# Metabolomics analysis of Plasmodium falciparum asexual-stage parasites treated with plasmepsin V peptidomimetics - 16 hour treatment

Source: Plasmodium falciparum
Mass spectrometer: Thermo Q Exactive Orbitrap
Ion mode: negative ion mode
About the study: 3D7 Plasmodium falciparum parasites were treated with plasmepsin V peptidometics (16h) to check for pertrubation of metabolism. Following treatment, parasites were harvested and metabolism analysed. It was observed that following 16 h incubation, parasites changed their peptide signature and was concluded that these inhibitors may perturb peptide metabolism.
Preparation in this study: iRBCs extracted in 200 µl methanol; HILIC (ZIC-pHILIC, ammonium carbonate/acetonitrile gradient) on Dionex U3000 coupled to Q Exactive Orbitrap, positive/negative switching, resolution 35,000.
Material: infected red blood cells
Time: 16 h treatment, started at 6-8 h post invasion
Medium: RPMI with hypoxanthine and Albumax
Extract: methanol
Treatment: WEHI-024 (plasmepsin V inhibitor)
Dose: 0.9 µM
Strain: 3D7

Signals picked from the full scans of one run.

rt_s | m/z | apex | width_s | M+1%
721 | 500.820 | 4.9e4 | 46 | -
722 | 156.064 | 8.5e4 | 16 | -
722 | 337.162 | 4.8e4 | 15 | -
722 | 527.973 | 4.6e4 | 54 | -
723 | 255.133 | 5.7e4 | 13 | -
724 | 129.019 | 1.1e5 | 31 | -
724 | 483.947 | 8.9e4 | 53 | -
724 | 539.929 | 6.1e4 | 15 | -
725 | 473.957 | 5.3e4 | 15 | -
727 | 199.023 | 1.7e5 | 25 | -
727 | 209.067 | 9.3e4 | 14 | -
727 | 117.075 | 8.5e4 | 16 | -
728 | 377.983 | 1.5e5 | 78 | -
728 | 245.114 | 1.1e5 | 13 | -
728 | 169.012 | 5.7e4 | 22 | -
730 | 224.056 | 1.8e5 | 14 | 12
730 | 179.045 | 8.7e4 | 25 | -
731 | 398.131 | 8.5e4 | 22 | -
731 | 630.381 | 5.3e4 | 21 | -
732 | 115.004 | 6.0e4 | 27 | -
732 | 112.986 | 5.1e4 | 60 | -
734 | 139.040 | 8.1e4 | 13 | -
734 | 577.905 | 7.1e4 | 18 | -
734 | 643.879 | 6.2e4 | 18 | -
734 | 224.916 | 5.1e4 | 59 | -
735 | 537.913 | 1.4e5 | 17 | -
738 | 431.949 | 1.9e5 | 16 | -
738 | 200.056 | 1.0e5 | 34 | -
738 | 198.038 | 8.6e4 | 19 | -
739 | 325.985 | 2.3e5 | 16 | 10
739 | 365.977 | 2.0e5 | 15 | -
739 | 154.049 | 1.0e5 | 18 | -
739 | 128.035 | 9.1e4 | 31 | -
740 | 206.047 | 1.9e5 | 123 | -
740 | 471.942 | 1.6e5 | 16 | 12
740 | 251.101 | 1.4e5 | 14 | 13
740 | 222.039 | 1.3e5 | 17 | 7
740 | 629.378 | 1.3e5 | 22 | -
740 | 569.265 | 1.3e5 | 102 | -
740 | 260.013 | 7.7e4 | 14 | -
740 | 566.393 | 7.5e4 | 17 | 46
740 | 258.060 | 5.1e4 | 12 | -
740 | 325.144 | 4.6e4 | 8 | -
741 | 316.045 | 5.6e4 | 36 | -
741 | 409.968 | 5.3e4 | 16 | -
741 | 334.052 | 5.1e4 | 16 | -
741 | 568.995 | 4.7e4 | 11 | -
742 | 250.037 | 1.7e5 | 115 | -
743 | 570.268 | 5.4e4 | 93 | -
743 | 289.141 | 4.9e4 | 16 | -
747 | 111.020 | 1.6e5 | 16 | -
747 | 260.114 | 1.3e5 | 14 | 16
748 | 272.018 | 7.4e4 | 56 | -
748 | 309.034 | 5.3e4 | 15 | -
748 | 342.077 | 1.7e5 | 15 | -
748 | 310.878 | 9.5e4 | 63 | -
748 | 117.019 | 5.4e4 | 19 | -
749 | 312.011 | 2.1e5 | 72 | 10
749 | 290.029 | 1.4e5 | 70 | -
749 | 262.907 | 5.9e4 | 21 | -
750 | 227.167 | 5.0e4 | 117 | -
751 | 328.879 | 7.6e4 | 18 | -
751 | 275.068 | 5.3e4 | 13 | -
751 | 158.944 | 4.8e4 | 45 | -
754 | 253.087 | 2.2e5 | 15 | 9
754 | 572.081 | 7.9e4 | 13 | 23
754 | 587.367 | 7.8e4 | 17 | 36
755 | 245.043 | 1.2e5 | 14 | -
756 | 220.119 | 9.7e4 | 15 | -
756 | 320.093 | 6.8e4 | 14 | -
756 | 246.981 | 6.7e4 | 15 | -
756 | 119.050 | 5.1e4 | 68 | -
757 | 94.981 | 2.6e5 | 130 | -
757 | 519.942 | 8.0e4 | 25 | -
757 | 224.999 | 4.7e4 | 17 | -
758 | 413.977 | 1.9e5 | 23 | -
758 | 472.089 | 6.4e4 | 14 | -
759 | 453.335 | 1.9e5 | 149 | -
759 | 158.119 | 7.0e4 | 15 | -
759 | 144.103 | 6.3e4 | 13 | -
759 | 206.103 | 5.3e4 | 15 | -
760 | 222.098 | 2.1e5 | 17 | -
760 | 101.024 | 1.0e5 | 17 | -
760 | 453.970 | 9.7e4 | 25 | -
761 | 199.001 | 8.9e4 | 13 | -
761 | 212.057 | 6.2e4 | 33 | -
763 | 151.061 | 1.6e5 | 16 | -
763 | 679.505 | 9.4e4 | 129 | -
763 | 149.046 | 7.8e4 | 16 | -
763 | 179.030 | 7.4e4 | 14 | -
763 | 190.072 | 4.8e4 | 14 | -
763 | 363.154 | 4.6e4 | 14 | -
764 | 347.159 | 5.6e4 | 12 | -
764 | 341.172 | 5.2e4 | 13 | -
765 | 405.104 | 2.7e5 | 12 | 22
765 | 382.112 | 1.2e5 | 12 | -
765 | 467.079 | 9.9e4 | 12 | -
765 | 858.571 | 7.9e4 | 14 | 41
765 | 263.013 | 6.2e4 | 18 | -
765 | 263.038 | 5.7e4 | 27 | -
766 | 427.086 | 1.8e5 | 14 | 19
766 | 391.155 | 1.6e5 | 16 | 17
766 | 741.503 | 1.4e5 | 105 | -
766 | 241.031 | 1.4e5 | 28 | -
766 | 404.094 | 8.9e4 | 13 | -
766 | 359.120 | 8.5e4 | 10 | -
766 | 533.050 | 8.1e4 | 15 | -
766 | 426.076 | 7.4e4 | 12 | -
766 | 381.101 | 5.6e4 | 13 | -
766 | 435.119 | 5.2e4 | 20 | -
766 | 349.009 | 5.1e4 | 17 | -
767 | 161.046 | 2.0e5 | 28 | 5
767 | 179.085 | 8.9e4 | 7 | -
767 | 617.356 | 6.2e4 | 26 | -
767 | 857.564 | 6.0e4 | 14 | -
767 | 391.995 | 5.3e4 | 19 | -
767 | 369.110 | 4.9e4 | 16 | -
767 | 511.068 | 4.7e4 | 15 | -
768 | 179.026 | 5.6e4 | 6 | -
769 | 348.006 | 2.5e5 | 22 | -
769 | 413.137 | 1.1e5 | 17 | 27
769 | 323.987 | 8.4e4 | 18 | -
769 | 391.092 | 5.3e4 | 19 | -
769 | 414.057 | 4.8e4 | 10 | -
770 | 218.023 | 7.4e4 | 20 | -
770 | 294.179 | 6.8e4 | 147 | -
772 | 258.015 | 8.0e4 | 19 | -
772 | 429.951 | 4.9e4 | 19 | -
773 | 663.338 | 1.1e5 | 14 | -
774 | 272.976 | 1.0e5 | 13 | -
774 | 363.979 | 4.6e4 | 22 | -
775 | 232.983 | 2.1e5 | 12 | 10
776 | 364.119 | 7.6e4 | 16 | 24
776 | 338.948 | 7.0e4 | 13 | -
776 | 630.381 | 5.8e4 | 26 | -
776 | 483.119 | 4.7e4 | 13 | -
777 | 328.879 | 5.7e4 | 26 | -
778 | 87.009 | 1.8e5 | 25 | -
778 | 105.936 | 6.3e4 | 165 | -
779 | 236.078 | 1.7e5 | 14 | 12
779 | 761.482 | 4.7e4 | 30 | -
780 | 629.378 | 1.5e5 | 25 | -
780 | 307.003 | 7.9e4 | 28 | -
780 | 179.044 | 6.3e4 | 28 | -
780 | 199.023 | 5.1e4 | 21 | -
781 | 129.019 | 6.2e4 | 40 | -
782 | 176.057 | 8.6e4 | 16 | -
783 | 179.082 | 8.5e4 | 4 | -
783 | 179.026 | 6.0e4 | 12 | -
783 | 288.120 | 1.8e5 | 14 | 15
783 | 440.016 | 6.2e4 | 13 | -
783 | 179.035 | 5.4e4 | 14 | -
783 | 310.103 | 5.2e4 | 16 | -
784 | 334.052 | 1.2e5 | 16 | -
784 | 418.035 | 8.0e4 | 14 | -
784 | 404.118 | 5.3e4 | 14 | 18
785 | 281.088 | 1.5e5 | 15 | -
785 | 366.080 | 5.8e4 | 16 | -
786 | 291.092 | 2.4e5 | 14 | 16
786 | 243.049 | 1.0e5 | 15 | -
786 | 263.077 | 8.5e4 | 15 | -
787 | 617.377 | 6.4e4 | 7 | -
788 | 164.039 | 1.9e5 | 10 | -
788 | 222.915 | 1.2e5 | 71 | -
788 | 344.097 | 5.9e4 | 16 | -
788 | 147.030 | 5.1e4 | 52 | -
788 | 221.067 | 4.7e4 | 15 | -
789 | 382.136 | 1.5e5 | 15 | 17
789 | 227.079 | 7.6e4 | 16 | -
789 | 248.021 | 4.8e4 | 15 | -
790 | 352.082 | 9.4e4 | 14 | -
790 | 262.907 | 5.0e4 | 29 | -
791 | 172.958 | 5.1e4 | 54 | -
792 | 156.943 | 1.5e5 | 65 | -
792 | 310.878 | 1.5e5 | 28 | -
792 | 416.842 | 6.1e4 | 26 | -
793 | 244.906 | 2.4e5 | 28 | -
793 | 350.870 | 8.2e4 | 25 | -
794 | 90.971 | 6.1e4 | 41 | -
796 | 175.073 | 1.3e5 | 18 | -
796 | 333.050 | 7.5e4 | 14 | -
796 | 326.852 | 5.9e4 | 19 | -
796 | 153.017 | 5.6e4 | 19 | -
796 | 430.013 | 5.3e4 | 13 | -
796 | 238.889 | 4.8e4 | 26 | -
797 | 139.040 | 1.5e5 | 15 | 6
797 | 351.060 | 7.2e4 | 15 | 35
798 | 156.952 | 6.5e4 | 24 | -
798 | 113.024 | 5.3e4 | 20 | -
799 | 138.942 | 1.9e5 | 34 | -
799 | 275.075 | 9.9e4 | 13 | 10
799 | 182.931 | 8.8e4 | 34 | -
799 | 260.880 | 8.1e4 | 20 | -
799 | 511.958 | 4.6e4 | 12 | -
800 | 390.020 | 1.7e5 | 12 | -
800 | 200.942 | 1.1e5 | 31 | -
800 | 245.078 | 1.0e5 | 15 | -
800 | 340.059 | 8.7e4 | 15 | -
800 | 89.024 | 8.1e4 | 23 | -
800 | 158.535 | 5.4e4 | 18 | -
801 | 405.994 | 9.5e4 | 13 | -
801 | 143.035 | 9.1e4 | 26 | -
801 | 557.143 | 5.1e4 | 15 | -
801 | 467.995 | 4.6e4 | 12 | -
803 | 384.012 | 2.1e5 | 15 | 16
803 | 134.048 | 1.2e5 | 15 | -
804 | 617.356 | 1.1e5 | 18 | -
804 | 693.121 | 7.1e4 | 9 | 25
805 | 1031.150 | 7.1e4 | 11 | -
806 | 1009.167 | 1.1e5 | 14 | -
806 | 266.011 | 5.9e4 | 27 | -
807 | 724.079 | 1.8e5 | 13 | 28
807 | 220.887 | 1.5e5 | 29 | -
807 | 1009.170 | 1.1e5 | 11 | 41
807 | 248.033 | 7.1e4 | 17 | -
808 | 562.036 | 2.3e5 | 14 | -
808 | 260.071 | 1.5e5 | 16 | -
808 | 125.900 | 1.4e5 | 97 | -
808 | 242.067 | 6.8e4 | 12 | -
809 | 528.134 | 6.2e4 | 11 | -
809 | 1047.120 | 4.6e4 | 10 | -
810 | 740.052 | 1.9e5 | 14 | 36
810 | 993.659 | 6.8e4 | 10 | 105
810 | 762.034 | 5.4e4 | 13 | -
810 | 1012.635 | 4.7e4 | 11 | 79
811 | 578.010 | 2.7e5 | 13 | 24
811 | 647.389 | 1.4e5 | 11 | 40
811 | 756.025 | 9.7e4 | 12 | -
811 | 542.057 | 7.5e4 | 12 | -
811 | 1004.650 | 6.8e4 | 9 | -
811 | 211.084 | 6.6e4 | 11 | -
812 | 722.043 | 7.3e4 | 11 | 36
812 | 215.033 | 6.4e4 | 19 | -
812 | 563.040 | 4.6e4 | 13 | -
813 | 700.060 | 2.9e5 | 13 | 23
814 | 123.902 | 2.2e5 | 104 | -
814 | 195.032 | 2.1e5 | 18 | -
814 | 882.141 | 1.0e5 | 10 | -
814 | 195.075 | 9.0e4 | 19 | -
814 | 873.193 | 7.9e4 | 14 | 48
814 | 866.165 | 5.9e4 | 7 | 66
815 | 844.185 | 2.8e5 | 11 | 37
815 | 237.029 | 5.5e4 | 4 | -
815 | 89.024 | 5.5e4 | 7 | -
815 | 324.992 | 5.4e4 | 10 | -
816 | 259.020 | 1.3e5 | 12 | -
816 | 243.046 | 8.2e4 | 12 | -
816 | 423.089 | 4.6e4 | 4 | -
816 | 391.109 | 1.6e5 | 14 | -
816 | 858.164 | 8.3e4 | 10 | -
816 | 233.007 | 7.5e4 | 13 | -
816 | 357.088 | 5.2e4 | 10 | -
817 | 224.056 | 2.4e5 | 19 | -
817 | 720.063 | 1.4e5 | 11 | 46
817 | 401.106 | 6.3e4 | 3 | -
817 | 261.013 | 6.0e4 | 8 | -
817 | 392.160 | 5.8e4 | 11 | -
817 | 244.068 | 5.1e4 | 15 | -
818 | 276.986 | 1.6e5 | 9 | -
818 | 736.036 | 1.6e5 | 9 | 33
818 | 363.151 | 1.0e5 | 9 | -
818 | 181.044 | 8.5e4 | 8 | -
818 | 340.966 | 7.7e4 | 8 | -
818 | 278.984 | 5.9e4 | 6 | -
818 | 918.113 | 5.9e4 | 9 | -
818 | 270.981 | 5.7e4 | 10 | -
819 | 163.061 | 1.3e5 | 19 | -
819 | 241.027 | 1.3e5 | 8 | -
819 | 195.087 | 1.1e5 | 9 | -
819 | 576.031 | 8.0e4 | 10 | -
819 | 274.994 | 6.2e4 | 9 | -
819 | 385.116 | 6.1e4 | 9 | -
820 | 257.002 | 1.3e5 | 12 | -
820 | 292.961 | 8.8e4 | 9 | -
820 | 487.233 | 7.9e4 | 18 | -
820 | 488.236 | 7.9e4 | 12 | -
820 | 793.995 | 5.2e4 | 6 | -
820 | 282.065 | 4.7e4 | 10 | -
820 | 294.958 | 4.7e4 | 8 | -
821 | 268.984 | 1.5e5 | 11 | -
821 | 253.010 | 1.3e5 | 10 | -
821 | 312.963 | 9.0e4 | 9 | -
821 | 328.938 | 8.2e4 | 10 | -
821 | 435.136 | 8.1e4 | 19 | -
821 | 103.999 | 6.4e4 | 8 | -
821 | 330.935 | 5.3e4 | 9 | -
821 | 350.103 | 5.2e4 | 23 | -
821 | 437.083 | 4.9e4 | 7 | -
822 | 92.928 | 2.3e5 | 5 | -
822 | 347.120 | 1.0e5 | 9 | -
822 | 314.960 | 5.8e4 | 9 | -
822 | 386.896 | 5.2e4 | 5 | -
822 | 157.051 | 5.0e4 | 9 | -
823 | 181.088 | 1.0e5 | 16 | -
824 | 217.083 | 2.3e5 | 10 | -
824 | 231.099 | 9.5e4 | 19 | -
824 | 401.125 | 8.4e4 | 10 | -
824 | 371.137 | 7.2e4 | 20 | -
825 | 348.940 | 1.4e5 | 10 | -
825 | 352.934 | 7.2e4 | 7 | -
825 | 422.872 | 7.0e4 | 7 | -
825 | 298.752 | 6.7e4 | 13 | -
825 | 139.976 | 6.4e4 | 5 | -
825 | 95.986 | 5.5e4 | 7 | -
826 | 92.928 | 2.7e5 | 4 | -
826 | 399.128 | 2.5e5 | 10 | -
826 | 292.978 | 2.4e5 | 10 | -
826 | 217.077 | 1.7e5 | 13 | -
826 | 189.088 | 1.5e5 | 18 | -
826 | 350.938 | 1.5e5 | 10 | -
826 | 368.908 | 8.5e4 | 9 | -
826 | 89.024 | 7.5e4 | 12 | -
826 | 294.976 | 6.6e4 | 9 | -
826 | 426.868 | 5.8e4 | 9 | -
826 | 92.933 | 5.7e4 | 6 | -
827 | 217.007 | 2.5e5 | 4 | -
827 | 195.016 | 1.0e5 | 9 | -
827 | 242.080 | 9.8e4 | 5 | -
827 | 219.004 | 9.6e4 | 4 | -
827 | 135.895 | 7.8e4 | 33 | -
827 | 224.819 | 6.4e4 | 6 | -
827 | 181.040 | 5.8e4 | 15 | -
828 | 366.911 | 2.4e5 | 10 | -
828 | 217.066 | 2.3e5 | 17 | -
828 | 364.914 | 1.8e5 | 10 | -
828 | 168.858 | 1.4e5 | 17 | -
828 | 430.043 | 1.1e5 | 12 | -
828 | 424.869 | 9.2e4 | 8 | -
828 | 440.843 | 8.3e4 | 6 | -
828 | 442.841 | 7.9e4 | 6 | -
828 | 170.855 | 7.0e4 | 14 | -
828 | 438.846 | 6.4e4 | 7 | -
828 | 275.007 | 6.0e4 | 12 | -
829 | 248.054 | 1.5e5 | 20 | -
829 | 300.749 | 1.4e5 | 14 | -
829 | 240.793 | 1.3e5 | 13 | -
829 | 302.747 | 1.0e5 | 15 | -
829 | 166.044 | 9.4e4 | 14 | -
829 | 294.070 | 8.9e4 | 5 | -
829 | 219.024 | 8.3e4 | 6 | -
829 | 196.064 | 6.3e4 | 26 | -
829 | 509.080 | 6.1e4 | 10 | -
830 | 471.105 | 2.0e5 | 15 | -
830 | 292.073 | 1.9e5 | 11 | -
830 | 507.082 | 1.5e5 | 13 | -
830 | 166.861 | 1.3e5 | 16 | -
830 | 219.068 | 1.2e5 | 11 | -
830 | 171.006 | 1.1e5 | 17 | -
830 | 265.033 | 1.1e5 | 10 | -
830 | 319.990 | 7.7e4 | 12 | -
830 | 321.987 | 7.6e4 | 15 | -
830 | 226.816 | 6.8e4 | 10 | -
830 | 533.106 | 5.5e4 | 11 | -
830 | 334.072 | 5.4e4 | 15 | -
831 | 305.045 | 2.1e5 | 24 | -
831 | 242.790 | 1.7e5 | 15 | -
831 | 149.009 | 1.1e5 | 16 | -
831 | 207.068 | 7.1e4 | 7 | -
831 | 409.186 | 6.3e4 | 10 | -
831 | 150.887 | 5.7e4 | 10 | -
832 | 316.723 | 2.1e5 | 14 | -
832 | 314.726 | 1.4e5 | 11 | -
832 | 412.032 | 8.6e4 | 6 | -
832 | 100.971 | 5.8e4 | 16 | -
833 | 318.720 | 1.8e5 | 14 | -
833 | 219.086 | 9.0e4 | 9 | -
833 | 392.653 | 8.5e4 | 12 | -
833 | 388.659 | 6.8e4 | 6 | -
833 | 374.682 | 6.3e4 | 8 | -
834 | 217.084 | 1.6e5 | 6 | -
834 | 112.896 | 1.5e5 | 21 | -
834 | 228.064 | 1.1e5 | 11 | -
834 | 331.080 | 6.0e4 | 12 | -
834 | 394.651 | 5.7e4 | 7 | -
834 | 376.680 | 5.3e4 | 12 | -
835 | 182.835 | 2.7e5 | 16 | -
835 | 332.697 | 2.1e5 | 12 | -
835 | 90.936 | 1.4e5 | 15 | -
835 | 408.627 | 1.1e5 | 7 | -
835 | 330.700 | 1.1e5 | 12 | -
835 | 348.987 | 1.1e5 | 10 | -
835 | 132.946 | 8.6e4 | 8 | -
835 | 285.046 | 8.6e4 | 8 | -
835 | 406.629 | 7.8e4 | 6 | -
835 | 466.585 | 7.7e4 | 9 | -
835 | 266.044 | 6.7e4 | 15 | -
835 | 652.136 | 5.9e4 | 6 | -
835 | 184.832 | 2.9e5 | 13 | -
835 | 418.112 | 2.8e5 | 14 | -
835 | 208.935 | 2.4e5 | 9 | -
835 | 334.694 | 2.1e5 | 10 | -
835 | 256.767 | 1.7e5 | 13 | -
835 | 390.656 | 1.0e5 | 10 | -
835 | 213.008 | 9.3e4 | 7 | -
835 | 320.718 | 8.4e4 | 12 | -
835 | 193.018 | 7.4e4 | 3 | -
835 | 130.957 | 7.0e4 | 11 | -
835 | 236.106 | 5.8e4 | 8 | -
835 | 553.850 | 5.1e4 | 11 | -
836 | 260.761 | 1.7e5 | 13 | -
